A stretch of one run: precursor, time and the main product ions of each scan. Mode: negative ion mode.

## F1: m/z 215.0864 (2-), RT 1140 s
MZ: [60.6474,89.3557,98.0034,98.3108,122.8936,125.8720,157.8618,166.9914,186.8969,192.8793,194.9868,218.9192,221.4285]
rel_int: [22.35,14.76,15.28,15.21,75.10,100.00,32.32,32.18,67.77,14.22,41.46,25.42,15.77]

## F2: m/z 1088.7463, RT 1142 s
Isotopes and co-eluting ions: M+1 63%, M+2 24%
MZ: [87.1113,101.0710,143.1188,155.0819,186.1254,197.1293,256.2037,508.3581,893.6293,1059.0436,1088.7330]
rel_int: [22.66,25.29,49.24,76.51,38.09,100.00,44.46,32.40,40.41,30.83,32.01]

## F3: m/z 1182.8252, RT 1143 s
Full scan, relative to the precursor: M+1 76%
MZ: [155.8427,162.5219,182.6243,215.5937,231.6741,892.6688,1140.8013]
rel_int: [18.70,19.06,20.34,100.00,18.66,21.51,21.28]

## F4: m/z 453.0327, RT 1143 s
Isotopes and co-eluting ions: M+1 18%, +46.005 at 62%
MZ: [143.0100,213.0140,302.1941,453.0337]
rel_int: [25.05,44.02,10.67,100.00]

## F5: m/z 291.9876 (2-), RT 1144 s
MZ: [60.7158,77.9640,217.1513,228.0253,228.0511,291.9877]
rel_int: [4.59,3.27,11.18,100.00,4.81,95.07]

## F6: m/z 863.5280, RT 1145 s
MZ: [60.8792,102.2369,213.0140,214.3384,215.2804,215.3063,618.3488]
rel_int: [40.01,25.04,61.08,22.62,61.01,100.00,23.45]

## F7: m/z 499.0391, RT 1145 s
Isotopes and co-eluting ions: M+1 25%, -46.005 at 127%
MZ: [85.0643,99.0947,111.1382,139.8865,193.0428,296.0108,310.7724,450.0861,453.0327,467.7481]
rel_int: [10.94,11.43,11.80,13.70,12.10,14.28,13.94,19.62,100.00,11.96]

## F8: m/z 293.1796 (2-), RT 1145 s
MZ: [60.7074,61.3202,96.9590,99.3931,133.7179,144.1978,193.1588,194.8417,217.3026,229.0285,244.9843,252.9890,293.1791]
rel_int: [4.49,2.70,46.48,2.99,2.46,2.82,4.99,2.52,9.92,7.55,3.37,3.97,100.00]

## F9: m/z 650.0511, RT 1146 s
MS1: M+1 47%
MZ: [60.9986,61.0017,146.9603,466.3611,623.1321,650.0537]
rel_int: [40.36,43.07,32.47,34.08,32.25,100.00]

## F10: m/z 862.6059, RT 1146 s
MZ: [60.9993,88.0993,213.0135,228.1552,243.0434,572.1804]
rel_int: [100.00,38.56,94.09,40.80,55.70,54.75]

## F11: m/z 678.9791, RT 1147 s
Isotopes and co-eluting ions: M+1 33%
MZ: [60.9990,166.9917,262.2250,314.9882,403.9487]
rel_int: [51.27,100.00,25.02,28.42,24.88]

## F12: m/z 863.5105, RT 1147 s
MZ: [61.0022,213.0142,302.1935,422.2570,758.6632]
rel_int: [100.00,95.72,99.74,53.64,60.60]

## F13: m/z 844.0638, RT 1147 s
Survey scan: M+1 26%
MZ: [60.9967,60.9997,86.0990,196.2059,214.8166,302.2332,428.4802,453.6907,579.7685,622.1098,696.4036,702.9969,758.3876]
rel_int: [41.72,100.00,43.53,41.21,42.58,84.03,44.12,50.73,49.41,47.41,44.04,49.10,47.12]

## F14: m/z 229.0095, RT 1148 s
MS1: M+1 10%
MZ: [229.0094]
rel_int: [100.00]

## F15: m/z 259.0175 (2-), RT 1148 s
MZ: [76.8699,77.6217,92.5879,118.5040,124.2287,143.0105,163.0168,192.9888,211.0165,213.0143,214.0170,217.9388,230.9865,239.0129,259.0176]
rel_int: [1.06,1.19,1.09,1.07,1.17,10.27,1.52,2.42,2.67,27.49,1.21,3.69,1.45,8.58,100.00]

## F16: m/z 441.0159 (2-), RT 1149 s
MZ: [60.7223,73.7050,88.3880,106.5571,119.8758,122.7308,143.5479,217.0370,324.2679,441.0165]
rel_int: [8.14,4.26,4.43,4.37,4.62,4.18,5.09,19.37,4.66,100.00]

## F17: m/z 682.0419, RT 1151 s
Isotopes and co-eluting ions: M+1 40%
MZ: [60.9166,66.9419,147.0883,215.0854,302.1938,453.0346,609.2958,682.0415]
rel_int: [23.40,14.26,12.79,100.00,14.64,52.54,15.03,53.91]

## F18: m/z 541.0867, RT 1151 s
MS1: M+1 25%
MZ: [69.9171,195.0226,213.0143,218.8395,256.0704,430.3422,497.0957]
rel_int: [12.62,17.42,80.62,32.20,10.60,10.74,100.00]

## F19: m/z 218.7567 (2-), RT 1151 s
MZ: [50.9732,60.6509,82.8726,124.9713,133.5240,170.9867,190.9879,198.9812,198.9997]
rel_int: [28.02,34.88,31.75,34.42,28.18,63.25,56.10,100.00,58.65]

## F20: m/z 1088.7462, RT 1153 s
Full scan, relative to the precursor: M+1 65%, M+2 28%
MZ: [82.9675,137.8790,143.1193,155.0814,186.1242,197.1293,225.1614,231.2116,256.2039,302.1894,823.5533,1088.7357]
rel_int: [28.59,28.03,44.29,75.78,63.77,100.00,37.62,31.01,36.52,75.88,36.67,64.50]

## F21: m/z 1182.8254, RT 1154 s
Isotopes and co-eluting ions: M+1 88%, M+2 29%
MZ: [129.9144,179.7871,277.8959,344.8428,771.6066,1134.7448]
rel_int: [76.95,72.90,76.56,82.57,100.00,90.14]

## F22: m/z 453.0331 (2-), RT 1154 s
MZ: [60.8355,69.0715,84.9491,123.3027,134.7785,143.0111,149.4919,213.0142,215.5634,215.5896,239.0120,285.0714,453.0338]
rel_int: [14.66,7.50,7.32,8.30,7.37,17.74,8.23,68.31,31.67,24.32,9.93,9.25,100.00]

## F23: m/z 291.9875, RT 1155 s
MZ: [60.7064,217.3006,217.3248,228.0250,291.9873]
rel_int: [3.70,4.24,5.55,100.00,97.66]

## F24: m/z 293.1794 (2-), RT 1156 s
MZ: [61.0015,90.3434,92.9944,93.3206,96.9591,166.0174,193.1600,203.3299,217.2828,229.0292,242.9865,252.9905,293.1797,302.1941]
rel_int: [4.05,2.25,3.96,2.50,56.25,2.54,4.04,2.45,5.03,7.61,3.93,3.29,100.00,6.20]

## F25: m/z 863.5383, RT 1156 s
MZ: [60.9983,61.0013,213.0136,302.2366,478.2651,726.0500]
rel_int: [58.90,50.87,100.00,97.32,42.84,45.48]

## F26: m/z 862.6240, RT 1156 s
MZ: [112.1338,213.0136,231.2051,270.8926,296.8662,302.2320,329.9415,689.5850]
rel_int: [54.35,100.00,55.78,57.23,66.47,82.38,65.77,71.47]

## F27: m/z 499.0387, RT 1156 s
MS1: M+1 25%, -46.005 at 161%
MZ: [52.9552,202.8139,213.0129,453.0348]
rel_int: [20.18,17.47,20.04,100.00]

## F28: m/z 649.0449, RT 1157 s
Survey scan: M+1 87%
MZ: [60.9967,60.9995,114.9541,152.9929,302.1872,435.0206,636.0404,649.0428]
rel_int: [18.66,13.38,13.87,12.81,21.51,21.18,11.60,100.00]

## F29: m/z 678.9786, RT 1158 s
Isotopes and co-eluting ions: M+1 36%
MZ: [60.9976,77.8741,103.1048,120.1131,166.9917,204.8597,228.0945,297.1146,308.8557,328.3499,640.1255]
rel_int: [40.43,16.71,20.74,21.39,100.00,19.63,21.41,16.88,18.18,17.70,18.19]

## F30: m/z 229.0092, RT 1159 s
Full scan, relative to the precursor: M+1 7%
MZ: [229.0091]
rel_int: [100.00]

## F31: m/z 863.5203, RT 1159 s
MZ: [60.9996,118.0689,213.0134,244.2066,311.7869,556.5535,699.1127]
rel_int: [78.66,34.05,100.00,34.76,36.64,35.84,36.09]

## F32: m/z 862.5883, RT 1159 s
MZ: [60.9972,61.0003,93.0945,96.1147,147.1480,211.2537,213.0114,557.6404]
rel_int: [100.00,66.49,55.97,59.94,58.08,57.21,68.06,61.76]

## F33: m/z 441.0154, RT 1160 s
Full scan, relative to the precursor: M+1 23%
MZ: [192.1130,217.0235,424.9661,441.0161]
rel_int: [4.09,13.78,4.38,100.00]

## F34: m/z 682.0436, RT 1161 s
MZ: [60.9168,143.0107,213.0148,215.0869,224.2329,453.0352,682.0422]
rel_int: [24.39,13.18,14.25,100.00,10.79,31.47,14.38]

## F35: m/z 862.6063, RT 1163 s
MZ: [61.0024,61.0056,213.0148,302.1874]
rel_int: [67.39,100.00,74.83,74.44]

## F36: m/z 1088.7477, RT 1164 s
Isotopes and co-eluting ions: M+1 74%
MZ: [87.9068,143.1182,149.9711,155.0817,170.1169,186.1241,197.1292,224.9778,256.2031,507.1476]
rel_int: [27.34,52.73,27.66,48.44,28.59,27.49,100.00,28.32,31.62,31.76]

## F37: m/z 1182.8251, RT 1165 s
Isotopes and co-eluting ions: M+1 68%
MZ: [112.8521,251.0244,365.8103,652.4672]
rel_int: [71.04,74.85,84.91,100.00]

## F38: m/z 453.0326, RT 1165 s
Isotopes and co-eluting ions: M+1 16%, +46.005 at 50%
MZ: [90.8704,143.0106,213.0143,453.0331]
rel_int: [6.49,31.23,52.98,100.00]

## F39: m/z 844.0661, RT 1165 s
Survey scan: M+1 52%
MZ: [60.9985,83.9879,302.1927,684.4185,685.6113]
rel_int: [100.00,36.84,85.94,46.90,46.90]

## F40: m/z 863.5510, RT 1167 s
MZ: [60.9966,61.0000,213.0153,336.2797,404.6604,481.0311,543.0972,583.5396]
rel_int: [80.29,46.91,100.00,42.67,39.26,39.49,51.12,44.02]

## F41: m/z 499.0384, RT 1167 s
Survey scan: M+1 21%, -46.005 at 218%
MZ: [62.0600,213.0134,225.9764,453.0344]
rel_int: [13.16,22.31,12.59,100.00]

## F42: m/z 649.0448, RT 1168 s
MZ: [60.9976,70.9939,424.8943,435.0226,494.5050,649.0475]
rel_int: [25.02,10.98,13.01,23.16,17.15,100.00]

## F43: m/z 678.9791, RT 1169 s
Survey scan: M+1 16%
MZ: [60.9967,113.0622,125.8342,166.9923,409.2012]
rel_int: [49.34,23.47,29.17,100.00,25.90]

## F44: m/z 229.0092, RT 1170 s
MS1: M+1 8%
MZ: [229.0094]
rel_int: [100.00]

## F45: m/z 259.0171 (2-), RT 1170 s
MZ: [50.8934,50.9204,60.6780,70.2318,143.0107,146.9377,163.0171,166.8474,192.9889,194.4652,211.0166,211.5708,213.0142,217.9593,220.4703,221.8428,239.0138,259.0177]
rel_int: [1.28,1.02,1.83,1.00,11.35,1.13,2.05,1.22,2.71,1.11,1.75,1.13,27.15,3.71,1.14,1.12,6.99,100.00]

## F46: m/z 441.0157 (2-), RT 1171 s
MZ: [50.1094,55.2865,57.1552,60.7161,60.7223,79.8741,96.2694,110.5671,187.6162,217.0334,258.9049,259.5860,295.5796,302.2331,324.4111,379.6991,441.0162]
rel_int: [4.25,4.79,4.11,5.64,9.64,4.81,4.39,4.90,5.04,22.20,4.80,5.84,4.76,4.57,4.35,5.56,100.00]

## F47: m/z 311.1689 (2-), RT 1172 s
MZ: [54.7175,59.7467,60.9994,71.5953,71.7886,78.9475,109.5782,136.9099,146.9602,148.4657,158.3523,174.9567,183.0117,216.9903,217.0278,290.9868,302.1932,311.1690]
rel_int: [1.64,2.06,2.34,1.96,1.69,1.83,1.90,3.02,1.94,1.96,2.02,2.26,9.09,2.83,2.44,4.40,3.94,100.00]

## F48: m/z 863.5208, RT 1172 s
MZ: [60.9971,61.0006,80.0528,213.0142,246.2386,435.0244,789.2929,854.3483]
rel_int: [45.60,78.34,34.37,100.00,36.49,56.29,44.40,44.54]

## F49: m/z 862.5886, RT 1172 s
MZ: [60.9991,127.8547,213.0141,302.2338,348.0312,499.8362,667.6823]
rel_int: [100.00,35.68,86.34,63.62,42.45,40.81,45.50]

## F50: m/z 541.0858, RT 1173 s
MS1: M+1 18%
MZ: [60.9132,60.9166,198.0108,213.0141,215.0604,215.0881,497.0966]
rel_int: [23.84,18.04,13.42,100.00,38.82,62.40,99.90]

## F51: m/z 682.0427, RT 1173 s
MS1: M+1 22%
MZ: [60.9993,132.0435,203.8049,453.0319,682.0414]
rel_int: [63.28,31.27,35.33,100.00,54.74]

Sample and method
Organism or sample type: Mus musculus
Mass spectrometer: Thermo Q Exactive HF-X Orbitrap
Material: liver
Method: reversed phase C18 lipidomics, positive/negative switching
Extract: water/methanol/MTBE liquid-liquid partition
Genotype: p53 K316P mutant
Strain: C57BL/6J
Sample: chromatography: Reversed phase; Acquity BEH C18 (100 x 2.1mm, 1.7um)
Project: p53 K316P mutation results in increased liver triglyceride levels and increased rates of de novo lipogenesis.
